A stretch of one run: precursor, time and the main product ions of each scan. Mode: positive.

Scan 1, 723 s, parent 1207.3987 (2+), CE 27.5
strong (>30%): 651.5366 709.5223 775.5340 797.1593 834.6015 884.6478
medium (5-30%): 176.6718 205.6445 324.8488

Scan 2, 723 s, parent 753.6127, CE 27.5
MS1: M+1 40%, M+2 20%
strong (>30%): 184.0739
medium (5-30%): 86.0968 91.9527
weak (<5%): 90.8918 129.8333 315.3149

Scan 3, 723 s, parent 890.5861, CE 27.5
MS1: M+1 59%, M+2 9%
strong (>30%): 86.0967 91.9498 146.9821 639.5350
medium (5-30%): 71.0741 123.8522 299.8787 439.8465 494.5596 502.5847 557.7834 567.1610 599.2303 617.5558 625.5159 763.5258 822.6003

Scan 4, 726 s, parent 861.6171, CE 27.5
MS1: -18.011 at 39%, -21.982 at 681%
strong (>30%): 184.0739
medium (5-30%): 86.0967 91.9527 146.9822 522.4357 678.5535 790.1323
weak (<5%): 163.0485 362.7543

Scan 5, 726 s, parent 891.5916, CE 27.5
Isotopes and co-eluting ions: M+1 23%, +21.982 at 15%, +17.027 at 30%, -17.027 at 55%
strong (>30%): 86.0969 91.9508 146.9828 640.5358 764.5288
medium (5-30%): 82.9637 219.1161 734.2924

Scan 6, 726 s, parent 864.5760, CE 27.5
strong (>30%): 184.0739
medium (5-30%): 86.0968 91.9531 146.9825
weak (<5%): 185.0766 613.5156 737.5074

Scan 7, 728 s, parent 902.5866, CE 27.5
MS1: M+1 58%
strong (>30%): 86.0967 146.9822 651.5348 775.5272
medium (5-30%): 491.2536 629.5519 834.6017
weak (<5%): 91.9485 91.9547 95.0860 184.0747 188.0089 341.3054 775.3897 834.4586

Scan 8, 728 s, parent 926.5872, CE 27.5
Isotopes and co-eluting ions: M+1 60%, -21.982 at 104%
strong (>30%): 86.0966 146.9820 675.5347
medium (5-30%): 91.9525 107.0152 122.0563 205.8492 633.1727 653.5590 799.5168 858.5937

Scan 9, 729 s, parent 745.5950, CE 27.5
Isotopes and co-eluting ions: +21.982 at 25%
strong (>30%): 184.0740
medium (5-30%): 86.0968 91.9516 185.0773
weak (<5%): 126.1488 160.1680 660.7650 673.4787

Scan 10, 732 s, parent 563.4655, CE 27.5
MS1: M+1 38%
strong (>30%): 563.4664
medium (5-30%): 91.9485 91.9546 173.8338 181.0904 181.1070 307.3706 543.3051

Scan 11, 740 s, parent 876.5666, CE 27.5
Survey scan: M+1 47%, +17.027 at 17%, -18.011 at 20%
strong (>30%): 86.0968 91.9532 146.9823 162.9567 184.0746 625.5219
medium (5-30%): 189.8125 199.1079 202.2041 603.5378 749.5091 759.5242 808.5806

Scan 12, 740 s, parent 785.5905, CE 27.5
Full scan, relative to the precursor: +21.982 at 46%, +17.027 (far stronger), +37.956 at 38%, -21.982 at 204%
strong (>30%): 184.0740
medium (5-30%): 86.0971 91.9527 146.9826 185.0773

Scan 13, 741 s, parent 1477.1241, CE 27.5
strong (>30%): 146.9822 204.8477 378.6664 408.0909 488.3471 651.5365 652.5372 732.8752 775.5315 776.5216 881.6500 1338.4523

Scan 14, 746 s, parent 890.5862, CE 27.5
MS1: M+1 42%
strong (>30%): 86.0968 91.9487 146.9822 184.0741 617.5494 639.5349 763.5239 822.5955
medium (5-30%): 71.0589 87.8728 91.9552 93.9598 97.9809 115.9925 174.8665 336.1543

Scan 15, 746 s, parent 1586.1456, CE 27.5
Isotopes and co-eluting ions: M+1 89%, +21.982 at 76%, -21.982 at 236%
strong (>30%): 184.0742 651.5372 775.5303
medium (5-30%): 146.9817 152.6472 203.0679 204.7411 217.2501 272.9150 305.0766 533.9490 629.5602 834.6055

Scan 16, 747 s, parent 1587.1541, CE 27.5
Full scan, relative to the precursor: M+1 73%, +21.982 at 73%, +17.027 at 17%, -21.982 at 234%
strong (>30%): 146.9817 184.0736 651.5344 652.5370 775.5301
medium (5-30%): 115.7910 140.9539 175.6435 341.3053 422.1879 516.0697 629.5558 699.7063 776.5335 834.6020 835.6096 1002.5857 1197.8005

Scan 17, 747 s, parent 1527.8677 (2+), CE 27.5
strong (>30%): 1197.7977 1198.7981
medium (5-30%): 228.2427 352.0638 360.1802 411.8107 417.0805 837.4529 1206.8805 1458.1338 1509.8783 1527.8745 1577.0781 1792.3105 1968.6104 2470.2341 3008.6343

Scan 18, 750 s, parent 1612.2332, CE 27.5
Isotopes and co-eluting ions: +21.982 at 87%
strong (>30%): 184.0740
medium (5-30%): 651.5383
weak (<5%): 125.0003 146.9819 185.0769 198.0882 232.7719 315.8201 378.3065 573.9579 775.5312 1520.1138 1543.5358

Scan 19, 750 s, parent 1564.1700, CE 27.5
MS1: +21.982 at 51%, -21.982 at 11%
strong (>30%): 184.0739
weak (<5%): 125.0000 185.0770 200.0869 200.9659 243.6268 260.5806 267.9591 281.5578 354.6281 466.6190 505.1263

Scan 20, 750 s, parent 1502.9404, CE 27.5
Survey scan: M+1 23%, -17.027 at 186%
strong (>30%): 186.0767 204.0874 264.2693
medium (5-30%): 109.3197 126.0560 138.0557 144.0664 168.0663 187.0813 205.0898 206.0935 265.2737 266.2782 290.0887 318.3596 651.5376 1041.7743

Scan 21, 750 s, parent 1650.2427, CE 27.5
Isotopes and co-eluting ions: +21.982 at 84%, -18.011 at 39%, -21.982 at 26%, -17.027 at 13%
strong (>30%): 184.0739
weak (<5%): 124.9997 184.7230 185.0773 213.5000 216.5426 362.5462 520.0714 651.5389 802.0618 858.6054 866.6100 1160.4888 1200.6647

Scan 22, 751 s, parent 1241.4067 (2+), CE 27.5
strong (>30%): 651.5342 652.5396 775.5272 834.6003 835.6045
medium (5-30%): 341.3068 629.5551 653.5419 776.5282 777.5399 914.4597
weak (<5%): 356.2442

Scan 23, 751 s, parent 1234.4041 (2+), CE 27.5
strong (>30%): 639.5371 651.5338 775.5178 834.5963
medium (5-30%): 173.6765 175.3522 306.7015 330.4801 356.7175 638.9124 652.5352 776.5329 822.5984 1021.7764

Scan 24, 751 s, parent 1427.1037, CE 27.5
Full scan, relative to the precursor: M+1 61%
strong (>30%): 146.9822 651.5361 775.5251
medium (5-30%): 309.9877 356.6983 580.8954 592.4065 817.8528 834.6079 1005.2673

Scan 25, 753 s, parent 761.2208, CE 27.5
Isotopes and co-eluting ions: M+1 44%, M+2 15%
strong (>30%): 184.0739 299.0624
medium (5-30%): 73.0470 91.0577 149.0454 167.0559 168.0558 185.0779 225.0432 226.0442 239.0957 240.0960 241.0932 300.0631 301.0602 302.0609 359.0295 360.0298 361.0275 362.0273 416.0356 417.0355
weak (<5%): 169.0524 355.0719 356.0712 357.0688 358.0694 418.0352

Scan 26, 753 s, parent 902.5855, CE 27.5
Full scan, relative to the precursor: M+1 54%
strong (>30%): 146.9822 651.5342 775.5272
medium (5-30%): 86.0967 341.3062 629.5515 834.6002
weak (<5%): 491.2552

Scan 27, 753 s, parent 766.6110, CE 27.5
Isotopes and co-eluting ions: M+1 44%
strong (>30%): 184.0740
weak (<5%): 86.0967 91.9514

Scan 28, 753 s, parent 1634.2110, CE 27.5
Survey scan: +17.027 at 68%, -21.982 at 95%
strong (>30%): 146.9817 639.5352 651.5352 652.5394 763.5248 775.5265 834.6075
medium (5-30%): 122.8064 130.3638 132.4548 147.0948 156.9814 179.7003 184.0733 198.0904 354.0352 495.8827 530.5662

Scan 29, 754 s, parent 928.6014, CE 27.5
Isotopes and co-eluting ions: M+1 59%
strong (>30%): 146.9821 677.5507 801.5368
medium (5-30%): 80.0295 83.0717 86.0967 88.0468 91.9493 91.9553 94.8692 120.0112 165.1890 431.7820 598.0500 655.5706 860.6086 879.8522 913.3198

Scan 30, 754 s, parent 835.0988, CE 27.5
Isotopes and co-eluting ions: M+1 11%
strong (>30%): 86.0967 146.9821 651.5338
medium (5-30%): 91.9535 184.0737 341.3065 491.2527 629.5550 652.5378 775.5325
weak (<5%): 71.0731 71.0859 81.0701 83.0861 85.1014 91.9473 93.0700 95.0859 135.1183 153.1357 196.0094 431.7257 432.5259 469.2679 533.7350 651.4241 776.5321

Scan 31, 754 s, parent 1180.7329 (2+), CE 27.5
strong (>30%): 184.0737 651.5334 775.5339 1197.8063
medium (5-30%): 169.4105 247.1392 274.2567 352.0616 522.0983 608.6407 651.1578 954.4337 1511.4375

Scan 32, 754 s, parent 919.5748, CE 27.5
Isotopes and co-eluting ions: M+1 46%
strong (>30%): 86.0967 91.9518 146.9822 651.5378 775.5219
medium (5-30%): 247.2996 471.8322 828.4961 834.5923 880.0937 910.8896

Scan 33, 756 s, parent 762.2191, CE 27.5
strong (>30%): 184.0740
weak (<5%): 86.0967 301.0603

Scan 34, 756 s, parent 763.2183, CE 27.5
strong (>30%): 184.0741
medium (5-30%): 185.0776
weak (<5%): 86.0967

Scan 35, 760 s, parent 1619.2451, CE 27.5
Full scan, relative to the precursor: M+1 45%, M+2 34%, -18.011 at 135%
strong (>30%): 158.0930 168.9391 184.0740 192.2403 216.2489 228.8301 277.6505 415.6637 624.5715 868.4073 1126.0531
medium (5-30%): 129.7129 138.4997

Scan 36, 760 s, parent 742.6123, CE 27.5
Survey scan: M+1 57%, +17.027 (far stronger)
strong (>30%): 184.0741
medium (5-30%): 91.9498 91.9554
weak (<5%): 86.0968 129.8581 146.9818 173.1030 405.8637 425.1270 540.8739

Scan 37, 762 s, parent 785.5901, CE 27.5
strong (>30%): 184.0741
medium (5-30%): 86.0967 146.9823
weak (<5%): 580.5415 602.5229

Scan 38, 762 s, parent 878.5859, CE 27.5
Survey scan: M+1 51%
strong (>30%): 146.9823 627.5341 751.5291
medium (5-30%): 86.0968 91.9507 605.5525 810.5996
weak (<5%): 95.0857 97.1016 184.0740 203.0763 374.1268 467.2523 671.3943

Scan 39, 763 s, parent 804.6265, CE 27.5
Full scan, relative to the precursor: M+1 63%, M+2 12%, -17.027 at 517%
strong (>30%): 184.0740
weak (<5%): 86.0967 91.9532 185.0779

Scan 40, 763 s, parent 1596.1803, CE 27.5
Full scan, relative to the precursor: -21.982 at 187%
strong (>30%): 146.9822 601.5235 624.5739 651.5370 748.5601 775.5268 1011.0148 1373.7041
medium (5-30%): 123.6368 168.1049 184.0729 198.0889 268.0504 534.2650 594.9310 744.2599 810.2332 834.6121

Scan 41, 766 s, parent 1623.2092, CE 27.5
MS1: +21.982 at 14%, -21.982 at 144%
strong (>30%): 146.9821 627.5338 628.5399 651.5318 652.5342 775.5335 810.6066
medium (5-30%): 184.0743 198.0898 237.0769 273.7024 274.8835 300.2061 345.4503 522.0519 605.5594 606.5648 706.6217 751.5318 752.5303 764.4866 776.5426 811.6159 834.6082 835.6083 940.8807 1245.8278 1483.9843

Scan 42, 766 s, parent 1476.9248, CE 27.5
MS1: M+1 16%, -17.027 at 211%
strong (>30%): 186.0767 204.0878
medium (5-30%): 126.0554 138.0557 187.0803 205.0907 264.2692 406.1757 902.0148 1276.3265

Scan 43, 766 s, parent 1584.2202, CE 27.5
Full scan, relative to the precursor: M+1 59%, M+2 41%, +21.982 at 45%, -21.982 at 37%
strong (>30%): 146.9817 184.0742 627.5343
medium (5-30%): 122.6849 127.0316 147.2461 153.1208 170.9747 224.3644 261.3018 269.2599 485.0273 605.5576 628.5451 735.5350 736.5457 810.6068 839.9408 971.0736 1116.7120 1163.7482

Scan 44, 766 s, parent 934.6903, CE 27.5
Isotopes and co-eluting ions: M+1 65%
strong (>30%): 91.9484 575.5040
medium (5-30%): 67.0544 91.9549 118.9775 219.1116 219.1758 221.9700 327.8511

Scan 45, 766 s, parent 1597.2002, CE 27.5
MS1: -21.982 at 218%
strong (>30%): 146.9824 184.0735 605.5497 624.5732 625.5827 627.5328 628.5359 751.5230 810.6078
medium (5-30%): 167.8919 170.0420 174.8710 198.0896 200.4834 359.6294 606.5569 651.5376 748.5787 770.6033 811.6110

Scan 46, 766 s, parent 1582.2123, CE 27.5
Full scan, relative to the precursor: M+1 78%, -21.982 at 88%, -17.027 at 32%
strong (>30%): 146.9819 184.0737 627.5378 735.5358 751.5309 810.5969
medium (5-30%): 162.9237 185.0772 186.0789 367.2615 970.9025 1343.9670

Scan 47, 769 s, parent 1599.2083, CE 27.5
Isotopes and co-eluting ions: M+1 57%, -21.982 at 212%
strong (>30%): 146.9822 605.5521 627.5341 628.5375 751.5272 752.5300 810.6011 811.6041
medium (5-30%): 184.0738 198.0894 467.2555 606.5562

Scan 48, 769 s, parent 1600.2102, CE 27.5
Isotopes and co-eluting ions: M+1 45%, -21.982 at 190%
strong (>30%): 146.9822 184.0739 627.5340 628.5377 752.5307 811.6037
medium (5-30%): 198.0897 605.5519 606.5563 607.5610 629.5412 751.5275 753.5348 810.6004 812.6074
weak (<5%): 124.9999 147.9857 185.0781 467.2560 788.6248

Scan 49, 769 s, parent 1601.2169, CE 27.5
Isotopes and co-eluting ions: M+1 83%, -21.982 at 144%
strong (>30%): 184.0739
medium (5-30%): 146.9822 185.0774 605.5549 606.5544 627.5352 628.5373 629.5387 751.5255 752.5310 753.5323 810.5983 811.6038 812.6065
weak (<5%): 125.0002 198.0898 607.5574 630.5419 754.5431 813.6118

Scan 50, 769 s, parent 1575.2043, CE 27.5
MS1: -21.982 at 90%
strong (>30%): 184.0739
weak (<5%): 124.9997 146.9818 185.0772 198.0891 627.5355 751.5291 788.6227

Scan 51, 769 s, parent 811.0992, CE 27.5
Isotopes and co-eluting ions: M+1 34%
strong (>30%): 146.9822 627.5345
medium (5-30%): 86.0967 91.9542 184.0739 605.5529 751.5253
weak (<5%): 71.0858 83.0859 91.9478 95.0858 97.1014 109.1015 467.2544 628.5352

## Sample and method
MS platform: Thermo Q Exactive Orbitrap
Run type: pooled QC
Sample: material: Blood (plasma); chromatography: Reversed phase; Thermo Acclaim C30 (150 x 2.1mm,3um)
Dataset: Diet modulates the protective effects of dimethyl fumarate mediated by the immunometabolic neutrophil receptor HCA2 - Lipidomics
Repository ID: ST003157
